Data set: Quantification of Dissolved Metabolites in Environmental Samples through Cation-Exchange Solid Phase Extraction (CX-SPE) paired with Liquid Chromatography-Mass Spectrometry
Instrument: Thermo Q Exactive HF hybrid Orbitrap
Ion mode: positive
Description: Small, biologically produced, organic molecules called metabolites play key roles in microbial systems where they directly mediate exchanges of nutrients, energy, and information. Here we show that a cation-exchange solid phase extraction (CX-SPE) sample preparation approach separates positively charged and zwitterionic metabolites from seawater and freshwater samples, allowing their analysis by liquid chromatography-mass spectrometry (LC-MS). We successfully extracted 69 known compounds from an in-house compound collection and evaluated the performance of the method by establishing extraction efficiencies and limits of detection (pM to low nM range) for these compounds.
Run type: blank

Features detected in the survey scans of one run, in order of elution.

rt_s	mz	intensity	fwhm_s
189	168.113	2.1e4	8
189	106.066	2.1e4	5
189	679.998	2.1e4	17
189	304.176	1.9e4	7
190	175.039	7.9e4	14
190	164.107	2.1e4	25
190	212.901	2.1e4	19
190	195.113	2.1e4	19
190	256.264	2.0e4	7
190	94.053	1.7e4	8
191	257.152	9.8e4	88
191	314.180	2.7e4	16
191	279.159	2.6e4	26
191	438.179	2.2e4	16
191	131.082	1.9e4	8
192	170.118	2.7e4	53
192	227.139	2.1e4	18
192	217.107	2.0e4	8
192	179.118	2.0e4	16
192	215.103	1.9e4	12
192	148.097	1.8e4	12
193	680.480	2.9e4	103
193	578.274	2.3e4	84
193	153.077	2.2e4	26
193	298.176	2.1e4	13
193	108.056	2.1e4	22
193	109.102	1.9e4	31
193	355.103	1.9e4	17
193	227.197	1.7e4	13
194	216.066	2.9e4	19
194	214.126	2.4e4	7
194	234.185	2.1e4	7
194	137.082	2.0e4	11
194	217.089	1.7e4	10
195	145.097	4.7e4	30
195	158.081	1.7e4	7
196	67.030	2.2e4	26
196	61.062	1.9e4	8
197	134.097	2.3e4	14
197	144.081	2.0e4	6
199	168.113	2.1e4	25
199	169.097	1.8e4	18
199	251.223	1.6e4	10
199	194.129	1.6e4	13
200	227.212	1.0e5	430
200	121.040	7.0e4	10
200	318.170	2.3e4	17
200	354.051	2.0e4	9
200	246.134	1.7e4	10
200	298.176	1.7e4	11
200	388.197	1.5e4	7
201	78.956	2.2e4	22
201	381.110	2.1e4	16
201	289.249	1.9e4	8
201	310.311	1.9e4	17
201	165.139	1.9e4	7
202	94.046	2.0e4	10
203	98.061	2.3e4	178
203	152.071	1.8e4	5
204	210.185	2.0e4	55
205	506.040	2.6e4	72
205	95.050	2.3e4	32
205	304.176	1.8e4	10
205	251.985	1.8e4	18
205	255.207	1.7e4	13
205	113.046	1.6e4	14
206	139.050	6.6e4	29
206	227.139	2.4e4	23
206	155.087	2.4e4	20
206	467.147	2.0e4	12
206	150.092	2.0e4	10
206	105.070	1.7e4	7
207	121.101	2.1e4	7
207	217.107	1.6e4	11
207	312.041	1.6e4	11
208	371.092	3.8e4	248
208	130.061	2.1e4	78
208	406.204	2.1e4	7
208	132.056	2.0e4	21
208	252.138	2.0e4	12
208	181.097	1.9e4	17
208	127.062	1.8e4	9
208	128.071	1.7e4	31
208	164.067	1.7e4	8
208	163.148	1.7e4	6
209	150.113	4.5e4	16
209	97.084	3.1e4	23
209	383.134	2.3e4	8
209	314.179	2.2e4	7
209	113.060	2.1e4	5
209	100.051	1.8e4	32
209	371.327	1.6e4	8
209	131.082	1.6e4	17
209	398.265	2.1e4	19
210	540.535	2.7e4	230
210	406.057	2.3e4	38
210	61.049	2.3e4	15
210	546.958	2.3e4	8
210	179.118	2.1e4	115
210	352.321	1.9e4	10
